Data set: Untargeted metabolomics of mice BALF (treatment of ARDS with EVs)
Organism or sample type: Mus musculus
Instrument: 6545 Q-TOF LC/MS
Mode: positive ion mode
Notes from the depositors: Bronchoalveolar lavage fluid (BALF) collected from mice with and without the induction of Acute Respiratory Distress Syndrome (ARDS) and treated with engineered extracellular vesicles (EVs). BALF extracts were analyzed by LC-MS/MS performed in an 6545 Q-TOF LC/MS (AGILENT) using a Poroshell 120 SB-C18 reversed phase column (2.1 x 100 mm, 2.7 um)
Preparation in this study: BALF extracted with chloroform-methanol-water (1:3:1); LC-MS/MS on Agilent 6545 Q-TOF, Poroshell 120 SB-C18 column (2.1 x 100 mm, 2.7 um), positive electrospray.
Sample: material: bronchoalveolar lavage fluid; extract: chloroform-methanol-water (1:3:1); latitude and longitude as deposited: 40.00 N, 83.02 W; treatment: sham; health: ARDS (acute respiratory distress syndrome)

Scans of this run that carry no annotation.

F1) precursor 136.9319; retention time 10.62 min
      mass     I(rel)
    59.928         82
    90.949        159
   108.985        153
   118.920        153
   118.982         29
   119.007         24
   122.029         45
   134.939         89
   136.932        999

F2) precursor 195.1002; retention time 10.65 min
      mass     I(rel)
    56.963        244
    84.961        999
   100.930        811
   130.949        706
   136.963        373
   136.993         27
   142.948        126
   147.022        628
   152.939        408
   162.951        478
   163.041        163
   172.085        601
   172.994        230
   176.892        188
   178.011         48

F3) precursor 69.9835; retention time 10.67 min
      mass     I(rel)
    69.982        999
    70.132        220
    70.307         96

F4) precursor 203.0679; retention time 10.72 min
      mass     I(rel)
    56.964        161
    69.030         86
    82.943        102
    82.998        137
    83.011        177
    84.960        374
   100.111        308
   104.037        343
   104.071         24
   104.960        170
   122.969        418
   123.970         98
   125.003        163
   127.005        999
   134.942        166
   136.989        271
   138.963        265
   138.991        138
   152.981        945
   157.099        128
   164.045        118
   166.995        465
   170.958        174
   182.906        452
   184.908        211
   184.955         55
   185.028        591
   185.064         63

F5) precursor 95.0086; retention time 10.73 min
      mass     I(rel)
    62.981         96
    70.979         44
    76.997        171
    92.992        157
    93.038          7
    95.008        999

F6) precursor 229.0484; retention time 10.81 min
      mass     I(rel)
   127.006        550
   140.949        999
   164.946        377
   164.988        501
   179.091        556
   180.989        816
   182.981        401
   189.127        252
   192.934        301
   193.053        486
   214.978        716
   225.040        112

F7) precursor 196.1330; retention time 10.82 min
      mass     I(rel)
    89.968          6
   132.890         78
   132.920          6
   132.934          6
   136.931         21
   139.035         93
   142.094          5
   164.943         52
   164.973         47
   166.048         18
   169.928          7
   177.953         43
   177.971          7
   178.027         46
   178.043         49
   178.128         20
   178.948         74
   179.064         47
   180.916         69
   186.899         64
   196.132        999

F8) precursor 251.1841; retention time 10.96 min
      mass     I(rel)
    73.063         32
    84.960         14
   101.093         24
   133.087         44
   145.121         40
   163.073         38
   163.131          6
   180.894          9
   195.123         19
   201.093         15
   214.918         10
   218.985         38
   219.015         13
   219.061         25
   221.004         57
   233.975         11
   240.915         42
   251.186        999

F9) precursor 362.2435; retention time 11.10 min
      mass     I(rel)
    55.055        235
   109.075         24
   110.063         78
   182.151         23
   209.165         66
   211.171         47
   219.136         61
   222.109         27
   240.157         74
   280.189         21
   288.706         49
   293.682         19
   327.295         20
   343.228        104
   343.733        191
   344.231         55
   352.237        513
   352.292         26
   352.743        550
   353.241        161
   353.747         32
   354.244         70
   362.244        999

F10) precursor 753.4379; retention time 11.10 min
      mass     I(rel)
   107.049         32
   147.083         19
   233.133         19
   251.161         16
   253.155         22
   255.127         35
   278.836         48
   291.158         12
   323.176          8
   343.186         11
   406.846          8
   417.272          9
   448.930         17
   474.512          6
   477.785         16
   479.217         21
   491.288         18
   633.388          7
   634.393         13
   680.514         26
   701.553         15
   703.475          6
   717.460        347
   717.917          6
   718.049          7
   718.328          5
   718.467        116
   753.437        999

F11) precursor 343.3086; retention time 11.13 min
      mass     I(rel)
   100.111        162
   101.079          8
   208.184         18
   209.166        137
   225.885          6
   227.176        145
   228.180         15
   234.039          9
   236.944         16
   270.226         40
   279.737         13
   338.395          7
   343.308        999

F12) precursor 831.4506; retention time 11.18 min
      mass     I(rel)
    91.055         51
    99.045         33
   107.050         62
   251.179         46
   273.145         35
   289.175         30
   307.171         27
   311.168         37
   396.203         35
   407.231         39
   469.789         52
   534.269         30
   553.342         38
   633.403         35
   634.373         29
   680.517         29
   701.489         41
   717.460        999
   718.114         26
   718.461        111
   733.428         28
   739.438        495
   740.447        108
   763.461         45
   764.464         33
   765.403         30
   785.441         90
   831.450         67

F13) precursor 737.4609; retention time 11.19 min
      mass     I(rel)
    81.033         59
   101.058         64
   117.068         32
   141.085         42
   170.091         54
   174.135         38
   181.079         64
   202.784         45
   238.154         38
   300.162         46
   315.193         41
   391.248         69
   461.295         45
   485.291         37
   506.293         62
   559.669         64
   567.330         64
   606.160         37
   618.420         58
   623.420         37
   679.508        126
   683.464        102
   691.830         57
   701.481        939
   702.487        204
   717.459        548
   718.468         80
   737.458        999

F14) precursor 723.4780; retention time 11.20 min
      mass     I(rel)
   369.387         18
   445.083         11
   679.515        112
   680.222          5
   703.473         92
   705.473          6
   707.407          6
   715.490         26
   715.533          8
   718.244          8
   723.478        999

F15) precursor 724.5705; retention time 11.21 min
      mass     I(rel)
    93.069         33
   101.058         16
   105.068         10
   123.080         14
   133.083         17
   136.045         12
   143.069         12
   149.091         14
   193.121         11
   209.159         20
   210.149         52
   237.115         11
   245.153         10
   339.232         15
   341.171         24
   349.213         24
   389.682         17
   442.283         12
   443.269         13
   478.295         14
   539.340         14
   661.503         93
   675.629         16
   679.514        999
   680.515        206
   686.459         19
   700.871         12
   704.476         58

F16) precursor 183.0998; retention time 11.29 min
      mass     I(rel)
    86.957        163
    88.978        990
    89.023         43
   100.957        999
   103.014        202
   106.981        376
   108.960        363
   109.073         74
   109.100        815
   113.093        423
   118.962        597
   133.025        376
   135.001        147
   136.931        545
   136.979        831
   137.002         80
   140.109        537
   146.958        499
   146.989         31
   150.912        387
   155.931        233
   173.957        876
   173.988        107
   175.002         99

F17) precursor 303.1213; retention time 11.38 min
      mass     I(rel)
    69.069         43
    83.047         81
    83.077          5
    84.082        112
   112.993         54
   126.965         56
   136.934         61
   141.112         81
   144.978         23
   162.870         22
   200.891         52
   201.121         21
   207.064         30
   209.166         25
   210.146         70
   222.939         10
   223.101         47
   238.951         20
   239.014         23
   244.205         69
   244.237          9
   252.910        110
   252.941         46
   252.970         11
   256.910         21
   280.796         15
   285.128         31
   303.122        999

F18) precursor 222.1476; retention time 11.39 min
      mass     I(rel)
    84.959        268
   163.072        112
   170.935        102
   172.949        283
   175.918        208
   190.967         74
   222.145        999

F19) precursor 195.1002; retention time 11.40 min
      mass     I(rel)
    61.039        327
    84.960        999
   120.014        135
   137.008         69
   141.023        221
   147.024        254
   147.037         61
   150.869        181
   162.953        543
   163.010        128
   176.987         43

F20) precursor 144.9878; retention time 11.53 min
      mass     I(rel)
    84.960        775
    84.992         21
    86.957         25
    88.930         72
   100.971         69
   101.987         50
   109.871         28
   110.986         97
   135.972         27
   144.989        999

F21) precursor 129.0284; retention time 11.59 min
      mass     I(rel)
    55.000        114
    56.942        216
    65.938         14
    68.981        238
    69.069        123
    76.927         94
    76.998        235
    79.013        346
    79.039         31
    83.010        106
    84.961        209
    85.013        160
    97.005        999
    97.043         14
   100.954        110
   110.957        102

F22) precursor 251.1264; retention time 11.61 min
      mass     I(rel)
    58.064        101
    70.063        310
    73.027        119
    83.012        128
    84.960        672
    85.113         93
    93.057        536
   108.048        178
   128.968        121
   141.002        106
   156.949         83
   172.987        237
   173.021         15
   191.853         22
   200.931         97
   200.952        135
   201.956        151
   201.975         31
   205.015        107
   205.980         47
   207.957         88
   214.939         33
   215.026        138
   218.976        149
   251.125        999

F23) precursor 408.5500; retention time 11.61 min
      mass     I(rel)
   177.113        364
   224.168        999
   265.164        786
   376.049        564
   376.988        376
   377.040         76
   380.893        306
   388.219        408
   388.314        151
   390.894        537
   398.910        396
   402.891        547

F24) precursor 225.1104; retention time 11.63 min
      mass     I(rel)
    70.978        486
    71.010         44
    84.959        999
    84.994         24
    88.972        241
   101.989        669
   102.027         44
   116.930        214
   116.953         45
   132.970        115
   147.116        125
   160.938        509
   160.974         59
   161.975        141
   179.046        238
   179.130        141
   188.939        251
   188.969        212
   189.009        236
   192.946        123
   193.115        289
   207.075        362
   207.125        304
   208.985        208
   210.023        177

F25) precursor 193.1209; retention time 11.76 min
      mass     I(rel)
    67.053        677
    70.982        271
    81.950        464
    82.950        999
    84.959        691
    93.069        402
   100.932        259
   103.052        614
   103.065        134
   115.010        356
   115.030        109
   116.963        704
   123.010        654
   128.958        901
   129.002         52
   131.009        354
   131.041         73
   133.014        616
   146.025        412
   160.984        475
   161.009        300
   163.067         95
   175.962        379
   193.121        243

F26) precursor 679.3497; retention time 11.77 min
      mass     I(rel)
    81.034         26
    95.048         25
   125.058         22
   131.084         26
   175.106         45
   187.023         33
   189.049         27
   195.157         23
   207.792         29
   221.122         24
   233.067         55
   277.096         85
   341.156         24
   480.234         28
   502.263         30
   525.975         30
   546.276         44
   554.299         24
   581.838         30
   612.823         27
   634.332        107
   634.836         54
   656.347        999
   656.445         24
   656.850        593
   657.353        112
   661.502         38
   670.861         49

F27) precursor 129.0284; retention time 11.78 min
      mass     I(rel)
    55.004        140
    55.053         48
    56.942        244
    59.048         14
    64.997         99
    68.981         96
    69.034         10
    70.979         96
    76.995         92
    79.016         16
    83.010         64
    84.079         47
    84.959        147
    85.014         63
    94.987        125
    95.005         27
    96.934         90
    97.004        999
   100.932         44
   100.953         50
   109.025        124
   111.014         23

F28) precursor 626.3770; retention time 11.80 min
      mass     I(rel)
    89.057         27
   133.083          9
   177.110         21
   177.125         26
   310.196          6
   334.957          6
   375.224         16
   393.909          7
   440.259         19
   536.163          7
   573.355          6
   574.759          5
   575.525          8
   588.803         17
   594.079         17
   597.336         14
   604.366         19
   626.373        999

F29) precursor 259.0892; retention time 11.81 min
      mass     I(rel)
    56.964        146
    68.981        102
    69.070         83
    72.078         20
    84.960        302
   109.016         77
   111.045         33
   117.067         33
   131.077         77
   149.065         23
   151.078         78
   167.019        110
   183.046         55
   192.893        150
   195.069        999
   195.907         21
   195.941         23
   197.101         36
   200.131        149
   208.905         81
   208.938         50
   212.917         21
   213.082        298
   213.113         78
   214.980         34
   223.099         63
   227.041         99
   227.841         33

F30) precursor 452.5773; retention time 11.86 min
      mass     I(rel)
    73.065        152
    87.042        224
    89.060        999
    90.064        194
   133.084        341
   144.080        248
   177.112        681
   204.174        150
   232.126        207
   267.159        144
   285.144        247
   333.078        152
   349.228        208
   376.204        402
   391.221        139
   392.028        172
   403.037        123
   406.138        141
   409.178        184
   423.231        374
   437.897        328

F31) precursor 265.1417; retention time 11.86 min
      mass     I(rel)
    88.978        269
   142.978        262
   166.051        353
   166.081         54
   179.092        158
   186.956        138
   186.973         59
   205.084        153
   207.130         75
   209.084         99
   209.109         12
   215.942        253
   219.054         54
   229.994         83
   232.955        159
   233.913        138
   263.198         43
   265.142        999

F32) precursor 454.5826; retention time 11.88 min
      mass     I(rel)
    67.014        465
    89.056        185
   100.988        209
   195.055        299
   221.138        435
   270.949        305
   274.105        205
   277.095        308
   307.181        629
   309.168        191
   312.185        150
   337.213        267
   346.200        418
   347.152        277
   354.131        535
   369.887        463
   392.199        331
   405.917        481
   421.680        642
   422.084        383
   437.199        403
   439.906        999
   445.125        616
   449.232        344

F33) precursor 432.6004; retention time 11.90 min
      mass     I(rel)
   124.080        463
   133.084        304
   155.097        516
   177.109        999
   179.117        126
   199.126        777
   221.120        211
   243.151        447
   265.162        722
   287.180        166
   337.846         85
   353.212        189
   353.727         78
   385.362        459
   397.237         66
   400.073        201
   401.049        178
   414.020        115
   426.924         81

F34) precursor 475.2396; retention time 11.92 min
      mass     I(rel)
    84.959        147
    85.062        161
    87.102        104
    89.058        249
   145.017        178
   173.096        168
   184.107        147
   189.044        130
   233.070        352
   259.086        214
   277.095        179
   278.101        127
   288.918        134
   342.207        139
   364.252        133
   404.868        124
   423.286        134
   430.889        423
   439.314        126
   445.229        722
   459.903        914
   460.235        999

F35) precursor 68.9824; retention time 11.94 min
      mass     I(rel)
    61.166        999
    68.984        151

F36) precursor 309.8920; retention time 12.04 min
      mass     I(rel)
   270.945         18
   272.216         11
   277.986         12
   309.892        999

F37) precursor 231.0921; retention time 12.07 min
      mass     I(rel)
    56.965        324
    84.959        999
   105.031        111
   123.052         50
   124.990         38
   128.009         61
   143.147         40
   154.918        126
   154.948         39
   156.888         31
   157.044         10
   157.993         94
   159.085         80
   167.075        300
   168.995         77
   169.199         50
   173.081         27
   183.071        293
   183.122         33
   185.028         67
   185.083         45
   198.940        305
   198.968         50
   199.018         10
   231.092         81

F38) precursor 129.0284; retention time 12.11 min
      mass     I(rel)
    56.941        168
    56.964         33
    68.945         96
    68.980         55
    72.936        123
    76.997        152
    79.015        149
    83.009        177
    84.959        188
    85.011         62
    85.025         72
    92.996         45
    97.004        999
    97.036         24
    97.050         11
   100.932         22
   100.954         85
   104.919         15

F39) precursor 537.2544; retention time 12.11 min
      mass     I(rel)
    89.061         29
   155.108          9
   190.047         15
   335.171         11
   336.231          9
   337.082         15
   403.192         28
   411.190         21
   435.860          6
   447.219          7
   449.194          9
   449.761         14
   456.322         11
   459.065         13
   463.268         21
   465.234         74
   482.791         11
   491.296        101
   491.795         34
   493.348          6
   493.569          9
   496.770         10
   504.596         34
   509.222          7
   509.915         18
   518.264         15
   528.867         10
   537.254        999

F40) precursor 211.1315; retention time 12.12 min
      mass     I(rel)
    71.084        790
    81.032        642
    84.960        187
    95.085        524
   106.996        708
   107.052         20
   123.084        178
   123.121         23
   137.029        585
   137.052         97
   137.093        125
   148.948        434
   153.930        999
   153.976         94
   160.974        337
   162.912        475
   164.925        437
   165.066        315
   165.080         86
   178.957        366
   178.985        211
   183.857        383
   192.939        430
   193.102        474
   196.107        294
   208.991        403
   211.134        215

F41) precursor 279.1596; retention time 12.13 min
      mass     I(rel)
    56.966         72
    84.959        212
    84.988         13
    93.070         53
   100.111        140
   101.009         32
   101.116         66
   113.006         32
   123.042         99
   140.874         33
   140.917        125
   163.072         28
   175.115         31
   193.081         65
   203.096         54
   214.922        116
   218.972         49
   219.135         13
   221.112         83
   232.975         36
   233.062         19
   233.149         28
   233.983         27
   251.096        106
   260.971         49
   261.146         45
   261.780         11
   279.159        999

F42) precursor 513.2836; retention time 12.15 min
      mass     I(rel)
   199.099          7
   318.211         10
   325.157         10
   486.174         18
   503.263         14
   503.802         12
   506.602          5
   507.288          6
   513.284        999

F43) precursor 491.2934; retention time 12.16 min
      mass     I(rel)
    80.053        839
    89.061        945
   131.069        279
   133.088        400
   177.115        525
   199.122        615
   221.140        688
   243.151        999
   265.168        977
   287.175        515
   309.190        317
   331.205        605
   353.721        284
   375.223        193
   397.744        187
   419.262        200
   438.267        246
   450.853        176
   459.021        146
   459.990        184
   463.293        260
   473.950        248
   480.562        211

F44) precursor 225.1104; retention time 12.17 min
      mass     I(rel)
    83.051        581
   148.947        318
   150.962         99
   160.990        999
   161.016        158
   165.059        651
   174.958        698
   178.948        400
   189.161        244
   225.107        914

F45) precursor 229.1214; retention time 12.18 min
      mass     I(rel)
    58.064         60
    81.069        348
    84.956        327
    89.086        308
   118.918        484
   128.062        426
   129.048        377
   141.113        133
   159.037        115
   160.938        305
   162.983        271
   165.939        433
   167.072        429
   178.932        403
   178.975        717
   179.001         70
   180.992        179
   196.940        278
   196.959         87
   199.011        694
   210.963        999

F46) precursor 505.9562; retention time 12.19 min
      mass     I(rel)
    89.058         17
   309.169         15
   443.175          6
   474.904         10
   505.955        999

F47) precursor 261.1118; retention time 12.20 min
      mass     I(rel)
   113.028         37
   140.916        165
   140.959          8
   148.078        192
   153.054         37
   155.014        145
   157.106         98
   172.118          9
   180.988         72
   185.011        115
   187.006        107
   196.926         54
   196.970         43
   200.964         82
   211.216         26
   215.077        138
   261.109        999

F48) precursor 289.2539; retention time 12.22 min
      mass     I(rel)
   142.831         12
   229.120         38
   257.071         28
   257.096         13
   257.125         15
   258.027         58
   258.070         12
   258.126         11
   272.963         29
   272.995          6
   275.235          6
   289.253        999

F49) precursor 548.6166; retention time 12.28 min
      mass     I(rel)
   382.152         10
   475.414          7
   500.457          7
   503.546         22
   516.835         17
   524.007          7
   527.617         38
   532.616         24
   532.939         14
   533.277         87
   533.615         77
   533.941         48
   534.454          7
   536.318          8
   536.791          7
   538.603         14
   546.739         12
   548.616        999

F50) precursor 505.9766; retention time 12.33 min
      mass     I(rel)
    73.061         28
    89.061         61
    89.083          7
   117.093         59
   133.086         11
   177.123         20
   199.124         15
   221.143         23
   243.154         52
   252.164         14
   287.180         26
   288.181          9
   295.174         18
   375.148         21
   418.208         10
   419.752         12
   441.271         16
   461.305         22
   474.070         12
   505.977        999

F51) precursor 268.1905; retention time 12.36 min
      mass     I(rel)
    91.052         79
   147.078         30
   152.117         64
   164.046         57
   188.230         18
   189.912         15
   190.021         15
   190.926         43
   192.151         58
   204.891         61
   208.210         12
   209.882         46
   214.963         31
   217.939         41
   218.941         32
   218.972         14
   223.117         17
   231.949         70
   232.933         17
   236.162        999
   239.088         16
   241.084         75
   241.113         16
   250.110        119
